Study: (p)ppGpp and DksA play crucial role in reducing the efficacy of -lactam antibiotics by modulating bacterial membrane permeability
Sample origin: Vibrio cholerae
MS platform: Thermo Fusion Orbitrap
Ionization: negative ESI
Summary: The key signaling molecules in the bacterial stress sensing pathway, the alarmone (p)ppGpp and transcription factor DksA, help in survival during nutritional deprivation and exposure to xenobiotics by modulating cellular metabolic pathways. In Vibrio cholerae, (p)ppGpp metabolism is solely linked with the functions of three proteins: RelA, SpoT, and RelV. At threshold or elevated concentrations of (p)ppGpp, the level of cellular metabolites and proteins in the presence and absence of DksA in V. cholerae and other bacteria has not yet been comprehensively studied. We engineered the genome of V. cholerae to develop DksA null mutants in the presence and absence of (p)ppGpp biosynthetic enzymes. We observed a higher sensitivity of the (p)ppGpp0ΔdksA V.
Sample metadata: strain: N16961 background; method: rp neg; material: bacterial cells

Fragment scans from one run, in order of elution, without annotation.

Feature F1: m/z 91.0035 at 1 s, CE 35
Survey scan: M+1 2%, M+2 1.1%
50.8545 86%, 52.5860 100%, 56.3300 94%, 61.4482 94%, 83.0084 85%, 87.1173 84%

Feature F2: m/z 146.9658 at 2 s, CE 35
56.9429 6%, 58.9587 20%, 61.9881 100%, 102.9485 12%

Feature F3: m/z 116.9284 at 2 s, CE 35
59.0134 17%, 73.0290 39%, 99.9256 100%, 103.9678 14%, 116.9283 90%

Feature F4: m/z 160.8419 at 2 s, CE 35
61.9879 100%, 64.9513 74%, 67.9380 80%, 90.0238 70%, 98.9030 80%, 139.8329 88%, 144.0203 76%

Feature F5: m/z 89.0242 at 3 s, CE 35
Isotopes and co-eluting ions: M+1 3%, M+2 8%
67.4362 13%, 81.0105 14%, 89.0241 100%

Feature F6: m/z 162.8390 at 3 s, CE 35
50.2106 53%, 61.9881 100%, 63.1373 53%, 63.1440 46%, 64.5173 49%, 64.7621 47%, 72.5268 46%, 72.5764 48%, 74.7691 47%, 76.8340 50%, 79.2340 54%, 103.9287 43%, 113.8147 50%, 118.9921 67%, 155.7138 53%

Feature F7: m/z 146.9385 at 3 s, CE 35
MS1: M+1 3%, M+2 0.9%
58.9587 12%, 61.9881 100%, 87.9248 4%, 102.9485 12%

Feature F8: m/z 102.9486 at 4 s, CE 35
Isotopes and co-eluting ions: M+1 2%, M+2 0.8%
52.8229 93%, 54.3721 100%, 59.1774 94%, 68.3914 97%

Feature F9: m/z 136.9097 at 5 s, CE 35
68.0098 78%, 74.0620 73%, 83.9876 76%, 85.9447 75%, 93.0339 100%, 115.0763 77%

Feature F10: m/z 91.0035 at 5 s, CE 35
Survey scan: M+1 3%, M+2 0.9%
55.5787 85%, 58.3752 81%, 59.2505 85%, 74.6131 100%

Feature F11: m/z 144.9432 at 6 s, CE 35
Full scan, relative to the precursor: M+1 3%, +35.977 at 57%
62.7020 59%, 79.1878 58%, 83.0498 100%, 93.8098 61%, 95.6564 64%, 97.4182 62%, 107.3860 69%, 114.1502 59%, 120.2746 57%, 131.7517 61%

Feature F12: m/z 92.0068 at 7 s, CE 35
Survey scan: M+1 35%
50.1740 100%, 53.4974 91%, 54.8717 87%, 61.1512 93%, 85.1330 94%

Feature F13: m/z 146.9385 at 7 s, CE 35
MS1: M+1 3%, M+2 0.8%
58.9586 3%, 61.9881 100%

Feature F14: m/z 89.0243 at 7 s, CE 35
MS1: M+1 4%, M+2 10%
50.7739 12%, 54.5607 12%, 64.3052 13%, 67.9011 13%, 72.3739 11%, 85.2799 13%, 89.0242 100%

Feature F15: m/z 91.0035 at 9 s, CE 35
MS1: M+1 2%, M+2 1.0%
55.9908 85%, 57.0403 92%, 64.3695 100%, 68.4637 90%, 70.3916 98%, 76.6206 94%

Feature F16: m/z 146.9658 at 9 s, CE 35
58.9587 2%, 61.9881 100%

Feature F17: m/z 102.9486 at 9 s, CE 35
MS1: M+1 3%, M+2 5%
59.0265 100%, 64.0297 81%, 65.0707 89%, 72.9830 83%

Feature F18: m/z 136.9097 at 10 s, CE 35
52.0401 77%, 67.3913 100%, 87.3543 78%, 99.2144 87%, 109.7853 94%, 116.5376 83%

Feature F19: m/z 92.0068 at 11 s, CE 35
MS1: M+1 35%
53.5545 87%, 58.0366 91%, 60.6276 100%, 89.8031 92%

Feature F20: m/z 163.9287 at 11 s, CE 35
61.9879 100%, 65.0839 70%, 75.0996 84%, 120.1403 75%, 125.1550 68%, 127.8784 74%, 135.0767 75%, 135.9791 75%, 140.1378 74%, 156.0751 80%

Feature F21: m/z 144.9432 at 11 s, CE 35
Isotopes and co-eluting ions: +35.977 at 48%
50.3404 100%, 52.4332 86%, 61.4414 81%, 62.3852 91%, 66.0809 81%, 68.9586 82%, 74.2271 78%, 81.9754 87%, 89.4511 94%, 94.5287 78%, 141.2088 92%

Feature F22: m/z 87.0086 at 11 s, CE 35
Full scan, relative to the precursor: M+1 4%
56.3212 82%, 56.9200 100%, 72.7956 84%, 74.9614 79%

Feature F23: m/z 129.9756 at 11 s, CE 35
50.8096 2%, 54.2842 2%, 60.3077 2%, 61.9881 100%, 64.4783 2%, 73.9984 2%, 90.2756 2%, 101.6594 3%, 108.3782 3%, 118.6827 2%, 124.3833 2%, 126.1976 2%

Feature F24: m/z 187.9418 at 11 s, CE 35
61.9881 41%, 93.0498 3%, 100.9531 3%, 101.9782 3%, 136.9909 2%, 141.8678 100%, 159.8785 26%

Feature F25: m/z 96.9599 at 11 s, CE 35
54.7879 5%, 72.6160 4%, 78.9588 58%, 79.9571 50%, 82.2212 5%, 85.8431 4%, 96.9598 100%

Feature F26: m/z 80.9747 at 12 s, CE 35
50.4288 89%, 56.8186 83%, 57.3202 88%, 61.6512 100%, 63.3800 79%, 64.4609 95%, 64.6875 96%, 74.8088 82%

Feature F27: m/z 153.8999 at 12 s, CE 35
79.0642 69%, 118.9732 83%, 144.1398 74%, 144.8574 87%, 149.9830 98%, 149.9899 100%, 150.0098 98%

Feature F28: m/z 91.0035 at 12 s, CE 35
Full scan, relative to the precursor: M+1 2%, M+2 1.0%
58.1421 77%, 62.5769 88%, 66.5601 85%, 70.7084 100%

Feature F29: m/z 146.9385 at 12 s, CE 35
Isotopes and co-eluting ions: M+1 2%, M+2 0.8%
61.9881 100%

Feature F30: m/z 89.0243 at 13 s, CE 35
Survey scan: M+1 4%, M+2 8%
52.5901 16%, 53.7040 14%, 58.2674 14%, 58.4155 16%, 80.4100 14%, 87.1042 16%, 89.0241 100%

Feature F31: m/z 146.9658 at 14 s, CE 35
61.9881 100%

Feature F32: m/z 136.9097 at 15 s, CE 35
76.9813 47%, 92.9196 73%, 93.0342 100%

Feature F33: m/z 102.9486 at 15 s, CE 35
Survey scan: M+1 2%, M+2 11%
61.4932 93%, 72.9226 81%, 89.4731 80%, 96.3886 75%, 96.8358 100%

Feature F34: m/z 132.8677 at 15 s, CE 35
51.3321 14%, 55.6379 11%, 56.6509 13%, 61.3958 12%, 74.2944 14%, 90.9726 15%, 103.8139 12%, 129.1876 14%, 132.8676 100%

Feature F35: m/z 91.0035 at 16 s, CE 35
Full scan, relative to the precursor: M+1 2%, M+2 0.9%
50.0076 99%, 59.0041 84%, 63.0866 89%, 89.2587 100%

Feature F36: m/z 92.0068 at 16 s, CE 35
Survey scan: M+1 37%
57.5365 75%, 60.8818 100%, 66.6529 78%, 75.1029 75%

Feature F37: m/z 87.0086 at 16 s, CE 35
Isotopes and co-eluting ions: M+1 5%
50.3900 85%, 62.7118 87%, 66.5263 87%, 74.8842 100%

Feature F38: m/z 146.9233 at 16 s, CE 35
61.9881 100%

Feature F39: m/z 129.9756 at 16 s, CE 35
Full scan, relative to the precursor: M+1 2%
50.4931 2%, 52.4166 2%, 57.1770 3%, 61.9881 100%, 63.3517 3%, 73.8588 2%, 76.4096 2%, 77.4328 2%, 79.7466 2%, 82.5827 2%, 89.0338 3%, 106.2477 2%

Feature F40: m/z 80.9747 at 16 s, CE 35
50.1124 93%, 50.1833 100%, 50.3110 93%, 54.2932 96%, 59.5712 92%

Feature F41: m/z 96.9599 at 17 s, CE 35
62.9219 5%, 78.9588 51%, 79.9571 46%, 96.9598 100%

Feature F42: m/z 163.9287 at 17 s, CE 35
61.9879 100%, 65.0552 52%, 66.6061 49%, 95.5479 49%, 117.7357 47%, 118.6978 58%, 122.5227 53%, 132.7490 46%, 137.2427 55%, 140.2221 49%, 142.5937 51%

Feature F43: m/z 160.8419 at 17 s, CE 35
55.7631 30%, 74.5652 32%, 74.7582 28%, 108.2674 38%, 130.1317 34%, 144.9318 35%, 160.8415 100%

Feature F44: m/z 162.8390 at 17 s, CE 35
52.0063 49%, 93.9782 48%, 101.1067 48%, 138.0530 50%, 162.8384 100%

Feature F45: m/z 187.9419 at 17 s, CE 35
61.9881 48%, 70.0321 3%, 82.9773 3%, 141.8678 100%, 159.8785 27%, 184.1466 3%

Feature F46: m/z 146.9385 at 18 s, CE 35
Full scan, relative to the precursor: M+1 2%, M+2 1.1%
61.9881 100%

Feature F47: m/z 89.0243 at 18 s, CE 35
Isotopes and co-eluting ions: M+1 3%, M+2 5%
50.4880 15%, 59.0135 21%, 63.0120 17%, 69.2326 19%, 69.2715 18%, 89.0242 100%

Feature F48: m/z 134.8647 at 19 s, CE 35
72.8753 9%, 89.0242 53%, 107.0651 10%, 121.0333 10%, 134.8649 100%

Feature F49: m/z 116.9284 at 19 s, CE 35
55.0938 5%, 56.6228 6%, 58.2834 4%, 65.3968 5%, 68.3959 4%, 72.6223 4%, 73.0291 16%, 99.9255 100%, 101.5530 4%, 112.2922 4%, 116.9283 89%

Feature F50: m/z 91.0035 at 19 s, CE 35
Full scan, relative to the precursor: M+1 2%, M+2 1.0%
50.4290 85%, 55.6180 98%, 61.2016 100%, 62.4080 99%, 70.7563 92%, 76.2696 97%, 88.9782 91%

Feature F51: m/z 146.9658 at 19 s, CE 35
61.9881 100%

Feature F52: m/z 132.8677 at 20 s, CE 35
58.0574 9%, 61.1104 8%, 69.9493 10%, 74.3467 8%, 97.7508 10%, 99.7105 11%, 132.8676 100%

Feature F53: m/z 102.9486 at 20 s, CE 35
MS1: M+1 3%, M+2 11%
51.0554 100%, 51.6150 60%, 52.3094 76%, 53.1151 74%, 55.4134 90%, 65.6056 79%, 68.9697 85%, 83.4388 75%, 83.8725 100%, 93.4468 90%

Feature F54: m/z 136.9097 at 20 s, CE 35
52.9451 41%, 63.9794 49%, 93.0343 100%

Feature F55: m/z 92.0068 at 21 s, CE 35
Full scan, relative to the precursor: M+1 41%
58.5664 86%, 58.8924 98%, 64.7879 89%, 69.4716 96%, 72.8251 100%

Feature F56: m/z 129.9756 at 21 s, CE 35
61.9881 100%, 64.4730 2%, 65.4470 2%, 84.1390 2%, 86.7762 2%

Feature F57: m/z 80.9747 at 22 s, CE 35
50.5922 80%, 68.5282 87%, 70.8759 98%, 71.4376 86%, 76.9186 100%, 78.7764 91%

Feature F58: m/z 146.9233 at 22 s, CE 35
61.9881 100%

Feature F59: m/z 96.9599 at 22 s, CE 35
78.9588 62%, 79.9571 52%, 86.0883 4%, 96.9599 100%

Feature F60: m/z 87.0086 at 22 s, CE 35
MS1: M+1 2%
52.0301 100%

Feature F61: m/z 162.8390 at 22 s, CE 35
61.9880 76%, 78.9933 34%, 82.0460 32%, 162.8385 100%

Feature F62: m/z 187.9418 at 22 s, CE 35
59.0447 3%, 61.9881 46%, 78.9294 3%, 98.9063 3%, 112.8420 4%, 141.8679 100%, 147.1758 3%, 159.8785 26%, 172.0689 3%

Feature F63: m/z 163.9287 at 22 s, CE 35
50.5108 88%, 52.1528 94%, 53.7819 89%, 80.0275 100%, 92.6536 90%, 95.6987 91%, 118.6678 98%, 159.6365 98%
